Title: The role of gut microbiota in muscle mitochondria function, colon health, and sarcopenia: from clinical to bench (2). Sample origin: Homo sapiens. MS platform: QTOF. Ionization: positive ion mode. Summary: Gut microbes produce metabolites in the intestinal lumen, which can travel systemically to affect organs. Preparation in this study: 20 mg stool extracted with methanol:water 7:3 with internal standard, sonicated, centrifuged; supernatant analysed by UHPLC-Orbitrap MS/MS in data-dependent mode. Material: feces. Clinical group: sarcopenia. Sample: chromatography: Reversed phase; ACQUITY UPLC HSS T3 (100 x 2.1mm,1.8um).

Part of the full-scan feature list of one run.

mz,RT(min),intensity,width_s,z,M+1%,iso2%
188.139,1.90,2.5e2,2,-,-,-
281.149,1.91,1.2e3,3,-,-,-
197.092,1.91,9.0e2,4,-,-,-
229.154,1.91,8.7e2,3,-,-,-
158.081,1.91,7.0e2,14,-,-,-
244.105,1.91,4.7e2,2,-,-,-
151.061,1.91,4.0e2,5,-,-,-
115.086,1.91,3.9e2,2,-,-,-
252.017,1.91,3.5e2,4,-,-,-
53.020,1.91,7.0e2,12,-,-,-
231.134,1.91,6.6e2,3,-,-,-
266.107,1.91,5.0e2,3,-,-,-
81.070,1.91,4.7e2,6,-,-,-
200.022,1.91,4.2e2,13,-,-,-
190.944,1.91,2.6e2,5,-,-,-
277.127,1.92,9.1e2,3,-,-,-
255.144,1.92,6.6e2,3,-,-,-
78.023,1.92,3.3e2,4,-,-,-
70.942,1.92,2.9e2,6,-,-,-
195.111,1.93,1.1e3,4,-,-,-
290.170,1.93,6.1e2,3,-,-,-
86.061,1.94,1.1e3,4,-,-,-
295.011,1.95,6.6e2,3,-,-,-
237.123,1.95,6.1e2,5,-,-,-
390.653,1.95,5.3e2,5,-,-,-
180.102,1.95,4.5e2,2,-,-,-
221.126,1.95,4.2e2,2,-,-,-
267.128,1.95,4.1e2,3,-,-,-
372.098,1.96,1.4e3,3,-,-,-
138.023,1.96,1.4e3,3,-,-,-
119.050,1.96,1.3e3,2,-,-,-
399.154,1.96,1.3e3,3,-,-,-
312.076,1.96,1.2e3,3,-,-,-
201.102,1.96,1.1e3,5,-,-,-
72.081,1.96,1.0e3,8,-,-,-
383.177,1.96,1.0e3,3,-,-,-
284.109,1.96,9.4e2,3,-,-,-
380.202,1.96,9.4e2,3,-,-,-
389.007,1.96,7.4e2,3,-,-,-
313.083,1.96,6.9e2,2,-,-,-
90.029,1.96,6.6e2,4,-,-,-
219.112,1.96,6.3e2,8,-,-,-
72.045,1.96,6.3e2,4,-,-,-
98.536,1.96,5.5e2,3,-,-,-
55.054,1.96,5.5e2,6,-,-,-
431.018,1.96,5.4e2,3,-,-,-
174.091,1.96,4.6e2,3,-,-,-
289.039,1.96,4.5e2,3,-,-,-
324.008,1.96,4.5e2,2,-,-,-
202.037,1.96,4.0e2,3,-,-,-
256.085,1.96,3.5e2,3,-,-,-
107.967,1.96,3.5e2,8,-,-,-
248.985,1.96,3.3e2,4,-,-,-
109.991,1.96,3.2e2,2,-,-,-
285.053,1.96,2.7e2,3,-,-,-
280.046,1.96,1.3e3,4,-,-,-
282.192,1.96,8.2e2,3,-,-,-
373.030,1.96,6.5e2,3,-,-,-
348.053,1.96,6.1e2,3,-,-,-
168.584,1.96,5.5e2,2,-,-,-
283.020,1.96,4.1e2,2,-,-,-
276.057,1.96,4.1e2,4,-,-,-
183.068,1.96,4.0e2,2,-,-,-
242.113,1.96,3.9e2,3,-,-,-
189.971,1.96,3.8e2,3,-,-,-
173.999,1.96,3.6e2,2,-,-,-
217.155,1.97,1.2e3,3,-,-,-
239.136,1.97,8.6e2,3,-,-,-
98.962,1.97,5.5e2,13,-,-,-
76.076,1.97,2.8e2,7,-,-,-
194.103,1.99,7.9e2,3,-,-,-
260.160,1.99,5.4e2,3,-,-,-
189.991,1.99,3.6e2,6,-,-,-
267.109,2.00,1.1e3,3,-,-,-
211.108,2.00,6.9e2,2,-,-,-
98.060,2.00,4.5e2,3,-,-,-
448.204,2.01,8.2e2,5,-,-,-
251.100,2.01,4.3e2,2,-,-,-
209.092,2.01,3.5e2,3,-,-,-
118.086,2.02,1.1e3,4,-,-,-
281.107,2.02,8.0e2,5,-,-,-
101.060,2.02,5.6e2,5,-,-,-
227.102,2.02,5.5e2,3,-,-,-
212.023,2.02,5.5e2,4,-,-,-
89.060,2.02,4.7e2,2,-,-,-
341.168,2.03,8.2e2,2,-,-,-
124.991,2.03,5.8e2,3,-,-,-
319.186,2.03,5.3e2,2,-,-,-
122.964,2.03,4.9e2,86,-,-,-
177.014,2.03,4.3e2,3,-,-,-
245.982,2.04,7.9e2,4,-,-,-
223.106,2.04,3.0e2,2,-,-,-
152.985,2.04,2.6e2,2,-,-,-
244.166,2.05,4.3e2,2,-,-,-
142.954,2.05,3.3e2,18,-,-,-
104.107,2.06,1.1e3,4,-,-,-
190.144,2.06,6.4e2,3,-,-,-
172.133,2.06,6.0e2,2,-,-,-
212.125,2.06,5.5e2,3,-,-,-
202.107,2.06,7.7e2,3,-,-,-
258.067,2.06,7.4e2,3,-,-,-
254.150,2.06,6.5e2,3,-,-,-
112.075,2.06,5.7e2,4,-,-,-
184.096,2.06,3.5e2,6,-,-,-
141.065,2.06,3.4e2,5,-,-,-
69.070,2.06,3.2e2,2,-,-,-
70.981,2.07,1.1e3,76,-,-,-
161.011,2.07,2.9e2,6,-,-,-
354.152,2.08,9.3e2,3,-,-,-
269.186,2.09,4.5e2,3,-,-,-
81.017,2.09,4.3e2,15,-,-,-
91.015,2.09,3.8e2,28,-,-,-
131.930,2.10,7.8e2,58,-,-,-
85.065,2.10,6.7e2,10,-,-,-
196.097,2.10,4.9e2,5,-,-,-
338.052,2.10,4.8e2,5,-,-,-
86.061,2.10,4.6e2,12,-,-,-
173.129,2.11,1.2e3,4,-,-,-
319.130,2.11,8.5e2,6,-,-,-
186.058,2.11,6.8e2,3,-,-,-
295.164,2.11,4.5e2,4,-,-,-
248.175,2.11,3.6e2,5,-,-,-
253.114,2.11,3.5e2,5,-,-,-
131.118,2.11,3.4e2,2,-,-,-
87.925,2.11,3.4e2,11,-,-,-
158.020,2.11,2.7e2,6,-,-,-
409.145,2.11,1.1e3,3,-,-,-
102.092,2.11,5.6e2,11,-,-,-
181.085,2.11,4.3e2,4,-,-,-
345.212,2.11,4.2e2,3,-,-,-
239.089,2.11,3.7e2,10,-,-,-
107.967,2.11,3.7e2,22,-,-,-
100.973,2.11,3.4e2,4,-,-,-
136.075,2.11,2.4e2,3,-,-,-
221.691,2.12,7.4e2,3,-,-,-
312.202,2.12,6.2e2,3,-,-,-
130.087,2.12,5.1e2,12,-,-,-
194.068,2.12,3.3e2,3,-,-,-
226.107,2.12,3.2e2,2,-,-,-
96.961,2.12,2.9e2,11,-,-,-
232.118,2.13,1.0e3,3,-,-,-
254.101,2.13,9.8e2,4,-,-,-
191.022,2.13,4.5e2,12,-,-,-
186.113,2.13,4.5e2,2,-,-,-
418.243,2.13,3.8e2,3,-,-,-
113.060,2.13,3.8e2,8,-,-,-
74.932,2.13,3.8e2,17,-,-,-
400.201,2.14,1.2e3,3,-,-,-
274.200,2.14,5.3e2,3,-,-,-
211.179,2.14,4.5e2,4,-,-,-
187.064,2.15,1.3e3,69,-,-,-
298.175,2.15,1.1e3,3,-,-,-
259.176,2.15,9.8e2,3,-,-,-
237.159,2.15,4.6e2,2,-,-,-
215.990,2.15,3.3e2,7,-,-,-
239.140,2.15,3.0e2,4,-,-,-
193.084,2.15,2.9e2,4,-,-,-
218.925,2.15,2.7e2,3,-,-,-
251.974,2.15,4.3e2,15,-,-,-
139.038,2.15,4.1e2,2,-,-,-
195.103,2.15,3.8e2,3,-,-,-
244.201,2.15,3.6e2,3,-,-,-
218.102,2.16,6.4e2,5,-,-,-
69.994,2.16,6.0e2,76,-,-,-
240.085,2.16,4.1e2,5,-,-,-
152.071,2.16,3.2e2,2,-,-,-
185.103,2.17,7.1e2,3,-,-,-
217.038,2.17,5.7e2,4,-,-,-
128.071,2.17,4.8e2,2,-,-,-
78.023,2.17,3.4e2,13,-,-,-
228.159,2.18,9.5e2,4,-,-,-
253.153,2.18,8.6e2,3,-,-,-
223.106,2.18,5.3e2,4,-,-,-
238.071,2.18,5.2e2,5,-,-,-
294.144,2.18,3.3e2,2,-,-,-
224.128,2.19,1.3e3,5,-,-,-
132.958,2.19,3.4e2,20,-,-,-
130.123,2.20,1.0e3,3,-,-,-
154.122,2.20,9.4e2,2,-,-,-
216.122,2.20,7.2e2,3,-,-,-
165.054,2.20,6.1e2,6,-,-,-
97.065,2.20,5.3e2,10,-,-,-
139.075,2.20,4.7e2,11,-,-,-
113.096,2.20,4.0e2,2,-,-,-
304.186,2.20,3.8e2,2,-,-,-
173.165,2.20,3.6e2,4,-,-,-
338.967,2.20,3.2e2,20,-,-,-
331.198,2.20,3.2e2,3,-,-,-
95.085,2.20,9.6e2,3,-,-,-
127.075,2.20,6.6e2,13,-,-,-
121.029,2.20,6.1e2,5,-,-,-
155.070,2.20,5.7e2,11,-,-,-
81.070,2.20,5.4e2,11,-,-,-
137.060,2.20,5.1e2,6,-,-,-
211.095,2.20,4.4e2,12,-,-,-
84.045,2.20,3.8e2,5,-,-,-
126.999,2.20,3.6e2,25,-,-,-
109.065,2.20,2.9e2,5,-,-,-
193.094,2.21,9.3e2,2,-,-,-
111.044,2.21,7.8e2,3,-,-,-
